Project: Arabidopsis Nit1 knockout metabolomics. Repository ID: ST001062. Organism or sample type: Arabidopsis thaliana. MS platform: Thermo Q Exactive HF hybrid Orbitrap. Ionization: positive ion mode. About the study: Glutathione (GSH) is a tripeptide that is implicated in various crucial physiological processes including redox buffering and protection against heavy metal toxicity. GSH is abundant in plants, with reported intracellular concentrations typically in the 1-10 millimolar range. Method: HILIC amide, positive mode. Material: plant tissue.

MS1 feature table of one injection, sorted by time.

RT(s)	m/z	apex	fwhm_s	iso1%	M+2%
348	833.5184	1.6e6	2	41	-
348	116.1072	1.1e6	3	-	-
348	207.1384	7.9e5	4	16	-
349	225.0761	5.7e6	3	11	-
349	490.2291	1.6e6	3	27	-
349	188.1283	9.9e5	34	-	-
349	355.1183	9.4e5	3	33	-
349	305.1501	8.7e5	3	17	-
349	205.1227	8.1e5	3	-	-
349	471.1854	7.8e5	3	-	-
349	262.1190	7.8e5	2	-	-
350	118.0653	1.9e6	7	-	-
350	425.0851	1.3e6	4	20	-
350	263.1792	1.1e6	3	12	-
350	84.0446	1.5e6	30	-	-
350	409.1112	1.2e6	3	22	-
350	226.1077	8.3e5	3	-	-
350	228.0982	4.7e6	3	11	-
350	312.1083	3.9e6	4	15	-
350	152.0742	2.5e6	3	5	-
350	538.1330	1.8e6	2	-	-
350	338.1240	1.7e6	3	15	-
350	500.1770	1.6e6	3	-	-
350	61.0400	9.8e5	35	-	-
350	130.0653	9.6e5	3	-	-
351	144.0657	3.0e6	3	6	-
351	522.1591	8.8e5	2	-	-
351	146.0636	3.8e6	14	-	-
351	84.0445	1.4e6	4	-	-
351	116.0708	9.8e5	5	-	-
351	265.1186	8.8e5	3	13	-
352	156.1134	5.4e6	14	7	-
352	379.0794	9.0e5	4	20	-
352	339.0716	8.4e5	4	-	-
352	220.1368	1.2e6	5	-	-
353	501.1874	2.9e6	3	26	5
353	134.0635	2.4e6	2	5	-
353	471.1766	1.4e6	3	23	-
353	382.1899	1.3e6	3	17	-
353	172.0970	2.7e6	4	9	-
353	314.0921	2.6e6	3	9	-
353	144.9823	2.1e6	14	6	44
353	204.0692	1.4e6	3	-	-
354	374.1451	3.6e6	3	19	-
354	165.0946	3.2e6	3	12	4
354	358.1499	3.0e6	5	19	4
354	102.0915	1.2e6	3	-	-
354	633.2929	1.1e6	3	43	-
354	339.1081	9.5e5	3	17	-
354	327.1477	1.5e6	3	11	-
355	283.0607	4.0e6	2	10	13
355	433.1135	4.7e6	3	25	3
355	552.2083	2.5e6	3	30	-
355	287.0553	1.9e6	3	19	-
355	66.1280	1.3e6	2	-	-
356	119.0493	1.8e6	2	-	-
357	703.1491	4.7e6	3	34	8
357	91.0544	2.4e6	5	-	-
357	385.1246	1.3e6	10	22	-
357	236.1317	1.3e6	2	-	-
357	305.1502	8.6e5	2	-	-
357	181.0859	8.2e5	3	-	-
357	354.1764	6.6e6	3	13	-
357	147.0442	5.1e6	4	12	-
357	340.0794	3.4e6	2	-	-
357	719.1232	1.5e6	4	33	18
357	148.0606	1.3e6	7	-	-
357	409.0900	1.1e6	2	-	-
357	541.3590	8.9e5	2	-	-
357	224.0922	7.6e5	3	-	-
357	179.0706	7.6e5	4	-	-
357	323.0766	8.1e5	4	-	-
358	130.0655	2.6e6	3	-	-
358	325.1398	9.3e5	3	-	-
358	383.1278	3.5e6	3	17	-
358	500.1556	2.9e6	3	30	-
358	118.0653	2.1e6	12	14	-
358	344.1029	1.8e6	3	-	-
358	365.0932	1.4e6	2	-	-
358	119.0527	9.5e5	4	-	-
359	165.0583	7.2e6	4	8	5
359	147.0476	6.9e6	4	7	8
359	312.1084	5.3e6	4	18	-
359	221.0846	2.2e6	3	13	-
359	478.2132	1.9e6	2	27	-
359	366.1014	1.7e6	3	-	-
359	558.1913	1.7e6	2	30	25
359	219.0591	1.1e6	3	-	-
359	396.1386	1.0e6	2	-	-
359	132.0809	8.2e5	2	-	-
359	381.2026	7.6e5	3	-	-
359	496.1062	4.9e6	2	17	-
359	479.0797	3.8e6	3	24	11
359	381.1121	2.8e6	3	18	-
359	99.7785	1.3e6	3	-	-
359	380.1041	1.0e6	3	-	-
359	245.1863	1.0e6	4	-	-
359	236.1397	8.1e5	3	-	-
359	99.7806	7.6e5	3	-	-
360	131.0686	4.0e6	1	7	-
360	448.2028	1.8e6	2	41	-
360	528.1808	1.3e6	2	33	-
360	418.1921	2.6e6	2	28	-
360	377.1461	2.4e6	3	-	-
360	117.0574	1.1e6	3	-	-
360	449.0689	3.4e6	3	17	9
360	351.1016	1.9e6	3	18	-
360	189.0484	1.9e6	3	12	-
360	174.0375	1.5e6	3	-	-
360	92.2759	8.9e5	3	-	-
360	162.0373	8.1e5	3	-	-
360	304.0425	7.9e5	3	-	-
361	485.1661	4.6e6	3	24	7
361	483.1221	3.4e6	3	19	-
361	90.0915	1.7e6	1	-	-
361	117.1388	1.4e6	6	-	-
361	208.0574	8.5e5	3	-	-
361	190.0562	8.4e5	3	-	-
361	470.1451	2.4e6	3	26	-
361	498.0930	2.2e6	2	19	-
361	498.1698	1.9e6	3	24	-
361	355.1870	1.7e6	3	16	-
361	350.0936	1.5e6	3	-	-
361	432.1507	1.2e6	3	-	-
361	321.1445	1.1e6	5	17	-
361	388.1813	7.6e5	2	-	-
362	328.0887	1.9e6	2	16	5
362	418.1363	9.1e5	2	-	-
362	222.0799	8.8e5	12	-	-
362	102.1279	1.8e6	2	-	-
362	388.1244	1.8e6	3	18	-
363	139.0839	9.0e5	4	-	-
363	234.0988	8.6e5	3	-	-
363	156.1134	4.6e6	3	-	-
363	141.0869	2.1e6	4	4	5
363	102.1279	1.9e6	2	-	-
363	206.1213	8.1e5	2	-	-
364	507.1481	6.8e6	2	20	-
364	502.1926	5.1e6	2	30	5
364	130.0501	2.9e6	12	7	-
364	363.0693	2.7e6	5	16	-
364	367.1693	2.2e6	3	19	-
364	340.1608	1.7e6	3	19	-
364	84.0446	1.5e6	15	-	-
364	148.0606	1.4e6	9	-	-
364	529.2037	1.4e6	2	-	-
364	243.1456	1.1e6	2	-	-
364	407.0680	1.0e6	4	30	-
364	703.1493	1.0e6	4	36	-
364	530.2255	1.0e6	2	37	30
364	543.2211	9.1e5	1	-	-
364	168.0769	8.8e5	3	-	-
364	719.1233	8.6e5	5	34	-
364	132.1021	7.7e5	4	-	-
364	190.0502	6.0e6	3	13	-
364	325.1035	2.8e6	2	16	-
365	595.1666	1.6e6	3	29	8
365	160.1334	1.5e6	3	-	-
366	348.2751	1.1e6	4	18	-
366	400.1471	8.8e5	4	-	-
366	146.0636	3.6e6	22	-	-
366	418.1363	2.6e6	2	20	-
366	589.1903	1.5e6	2	25	-
366	573.2164	1.4e6	2	-	-
366	374.0855	1.3e6	4	16	-
366	334.1503	1.2e6	3	12	-
366	355.0797	1.0e6	2	-	-
366	339.1058	7.6e5	3	-	-
367	140.0345	1.5e6	3	-	-
367	262.1191	1.2e6	3	16	-
367	568.2611	1.1e6	3	26	-
367	356.1346	2.9e6	2	16	-
367	170.0927	2.4e6	3	9	-
367	277.1188	1.1e6	2	-	-
367	153.0410	1.1e6	3	-	-
367	563.1705	8.2e5	3	36	-
368	540.1276	2.2e6	5	29	10
368	501.1877	1.7e6	2	-	-
368	524.1537	1.1e6	5	-	-
368	487.1932	9.6e5	2	-	-
368	473.1645	8.0e5	5	-	-
368	333.1562	7.7e5	2	20	-
368	104.1072	1.2e6	7	-	-
369	118.0977	1.4e6	3	-	-
369	395.1780	9.6e5	3	-	-
369	566.2453	1.1e6	2	28	-
369	587.1745	1.1e6	3	31	-
370	561.2200	2.8e6	3	30	6
370	417.1333	1.1e6	2	38	-
370	61.0530	8.6e5	3	-	-
370	502.1717	2.9e6	5	27	-
370	472.1611	2.7e6	5	-	-
370	118.0864	1.6e6	9	-	-
370	497.0902	1.0e6	2	-	-
371	120.1021	1.6e6	3	-	-
371	462.2551	1.2e6	2	21	-
371	261.0950	8.2e5	6	-	-
371	102.1279	1.7e6	4	-	-
371	395.0744	9.0e5	2	16	-
371	378.1399	1.4e6	2	-	-
371	270.1551	1.2e6	2	-	-
371	388.1610	8.3e5	2	-	-
372	429.0767	6.3e6	2	17	13
372	608.1595	3.1e6	2	-	-
372	360.1295	1.4e6	2	-	-
372	242.1254	7.8e5	3	-	-
373	195.3121	2.1e6	3	-	-
373	422.1628	1.8e6	4	-	-
373	196.8201	2.0e6	3	-	-
374	152.0377	2.5e6	5	-	-
374	192.7530	3.4e6	4	-	-
374	199.4611	3.3e6	4	-	-
374	114.0915	3.0e6	5	-	-
374	395.1123	1.8e6	4	-	-
374	98.0289	1.7e6	4	-	-
374	65.1292	1.6e6	4	-	-
374	400.7430	1.6e6	5	-	-
374	381.8418	1.5e6	4	-	-
374	67.2055	1.4e6	3	-	-
374	642.4044	1.4e6	1	-	-
374	98.0308	1.3e6	4	-	-
374	98.2771	9.7e5	4	-	-
374	98.2789	8.9e5	4	-	-
374	87.0684	3.4e6	5	-	-
374	215.0868	2.1e6	5	-	-
375	159.1243	2.2e6	6	-	-
375	199.0716	1.5e6	4	-	-
375	381.8375	1.5e6	3	-	-
375	418.2291	1.3e6	3	-	-
375	395.1232	1.2e6	6	-	-
375	193.7779	9.7e5	5	-	-
376	373.1830	2.0e6	3	-	-
377	195.3113	1.8e6	2	-	-
377	196.8204	1.8e6	1	-	-
377	309.1573	5.2e6	3	31	-
377	239.1127	5.1e6	3	13	-
377	364.1242	1.8e6	2	-	-
377	310.1654	6.0e6	3	41	-
377	145.0497	1.2e6	3	-	-
377	85.0285	9.5e5	3	-	-
378	428.1778	1.2e6	2	-	-
378	473.2025	1.1e6	2	-	-
378	144.9824	1.1e6	16	-	-
379	308.1577	2.2e6	3	-	-
379	118.0653	2.0e6	13	-	-
379	102.1279	1.6e6	7	-	-
379	299.1275	9.8e5	5	-	-
380	150.0552	5.8e6	3	9	-
380	151.0789	5.6e6	2	-	-
380	168.0658	3.5e6	3	9	-
380	326.1272	3.1e6	3	13	-
380	507.1649	1.6e6	3	19	-
380	508.1888	1.0e6	4	26	-
380	164.1284	8.8e5	5	-	-
380	371.1850	8.8e5	3	-	-
380	164.0742	8.7e5	3	-	-
380	313.1320	4.4e6	3	11	-
381	487.1931	5.6e6	2	23	-
381	215.1506	4.5e6	2	9	-
381	340.1609	8.5e5	3	-	-
381	205.1009	5.1e6	2	8	-
381	358.1895	7.6e5	4	-	-
382	608.1597	5.6e6	7	21	16
382	152.0569	5.4e6	1	6	-
382	347.1138	4.4e6	3	11	-
382	146.0636	3.6e6	14	-	-
382	255.1126	3.1e6	9	16	-
382	408.1157	2.6e6	2	22	-
382	400.1577	1.6e6	2	-	-
382	231.1341	1.5e6	3	-	-
382	158.0814	8.8e5	16	-	-
382	104.1072	8.2e5	17	-	-
382	207.1382	1.6e6	2	10	-
382	473.2026	1.2e6	3	19	-
382	180.1021	1.1e6	3	-	-
382	74.0965	1.0e6	5	-	-
382	243.1178	8.6e5	11	-	-
382	118.0653	1.9e6	3	-	-
383	88.0758	6.6e6	10	-	-
383	483.1651	2.6e6	3	20	-
383	308.1496	9.2e5	3	32	-
383	619.2772	5.2e6	3	33	9
383	218.0461	4.2e6	9	8	4
383	814.3339	2.9e6	3	46	14
383	236.0178	1.5e6	10	-	-
383	156.1134	1.4e6	15	-	-
383	84.0445	1.4e6	8	-	-
383	506.2239	8.7e5	2	31	-
383	61.0400	8.1e5	20	-	-
384	395.1322	1.6e6	2	-	-
384	379.1580	1.3e6	2	15	-
384	378.2063	1.2e6	3	19	-
384	235.0236	1.2e6	7	8	-
384	195.1232	9.5e5	3	-	-
384	402.2341	9.5e5	3	-	-
384	496.2035	7.7e5	3	23	-
384	309.1575	5.5e6	3	35	-
384	76.0758	1.2e6	1	-	-
385	352.1608	5.9e6	3	15	-
385	150.1128	3.4e6	3	7	-
385	118.0864	2.6e6	8	-	-
385	232.1199	1.1e6	31	-	-
385	207.0692	1.4e6	3	-	-
385	185.1400	1.2e6	3	-	-
385	385.1071	1.0e6	3	18	-
386	358.1502	3.1e6	4	20	-
386	118.0653	1.8e6	5	12	20
386	84.0446	1.4e6	2	-	-
386	116.0708	1.3e6	4	-	-
386	611.1617	3.0e6	3	28	9
386	130.0501	2.2e6	6	-	-
386	76.0759	6.0e6	3	3	-
386	482.2240	5.2e6	3	24	6
386	158.1178	2.2e6	3	-	-
386	197.1731	1.9e6	33	-	-
386	361.0903	1.1e6	2	-	-
386	368.1923	8.5e5	3	-	-
387	502.1716	2.5e6	3	28	6
387	116.1072	2.2e6	2	8	-
387	391.0912	1.3e6	2	16	-
387	84.0446	1.3e6	14	-	-
387	375.1169	9.0e5	2	15	-
387	92.0371	8.8e5	9	-	-
388	443.1602	2.5e6	3	18	-
388	231.1707	2.0e6	3	14	-
389	88.0759	6.0e6	5	-	-
389	465.0970	3.0e6	3	21	4
389	230.1867	1.0e6	3	16	-
390	146.1178	1.1e6	3	-	-
390	449.2184	7.0e6	2	20	3
390	288.1083	3.7e6	3	14	-
390	480.1695	1.1e6	2	22	-
390	359.2189	1.1e6	2	18	-
390	255.1586	8.9e5	2	-	-
390	174.1128	8.1e5	3	-	-
390	63.5390	7.6e5	2	-	-
391	177.1059	9.3e5	4	-	-
392	358.2078	5.6e6	3	14	-
392	335.1318	4.4e6	3	11	-
392	146.1654	4.0e6	7	8	-
392	330.1764	3.1e6	4	14	-
392	351.1059	2.1e6	3	13	6
392	151.0967	1.2e6	4	6	-
392	203.2234	6.2e6	3	11	-
393	88.0759	6.1e6	10	-	-
393	391.0909	3.5e6	2	16	-
393	160.1334	2.0e6	4	9	-
393	375.1169	1.6e6	2	18	-
393	181.0531	1.9e6	4	5	-
393	464.1685	1.2e6	2	-	-
393	397.1725	1.1e6	2	-	-
393	411.1883	7.8e5	2	-	-
393	90.0915	6.4e6	2	4	-
393	118.0864	3.2e6	9	-	-
393	441.1793	1.9e6	2	-	-
393	442.2189	1.7e6	1	-	-
393	129.0659	1.1e6	2	-	-
393	193.1260	7.9e5	2	-	-
393	88.2817	7.7e5	2	-	-
394	539.1770	5.2e6	2	20	14
394	700.2820	2.4e6	2	37	11
394	118.0653	1.9e6	3	-	-
394	436.1440	1.0e6	4	-	-
394	532.0748	8.5e5	4	-	-
394	185.1235	5.4e6	2	8	-
394	138.1279	5.1e6	3	11	-
394	234.0984	5.1e6	2	10	6
394	136.1123	4.7e6	2	9	-
394	103.5383	3.6e6	2	-	-
394	103.5405	2.3e6	2	-	-
394	170.1000	2.1e6	2	-	-
394	63.0258	2.1e6	2	-	-
394	134.0966	1.9e6	2	-	-
394	110.0966	1.8e6	3	-	-
394	63.0269	1.5e6	2	-	-
394	91.0544	1.0e6	3	-	-
394	356.1452	1.0e6	2	-	-
395	395.1916	1.3e6	4	25	-
396	129.1024	9.6e5	4	-	-
396	256.1394	9.0e5	5	-	-
397	443.2983	6.4e6	2	22	-
397	164.1106	3.7e6	3	8	5
397	212.0236	1.2e6	4	-	-
397	339.1193	4.3e6	3	17	17
397	358.1501	3.8e6	4	17	-
397	179.1069	2.4e6	4	12	-
397	402.1401	1.6e6	2	20	-
397	163.1119	1.1e6	3	12	27
398	441.1033	2.5e6	3	20	-
398	325.1075	1.4e6	3	22	-
398	482.2238	7.8e5	5	21	-
399	524.1773	5.9e6	4	25	4
399	355.1182	3.3e6	3	21	-
399	199.0637	2.3e6	2	-	-
399	412.2183	1.7e6	3	18	-
399	225.0759	1.5e6	2	11	-
399	84.9114	1.4e6	7	-	-
399	358.1139	1.4e6	7	13	-
399	386.1814	1.2e6	3	21	-
399	490.1926	1.1e6	3	21	-
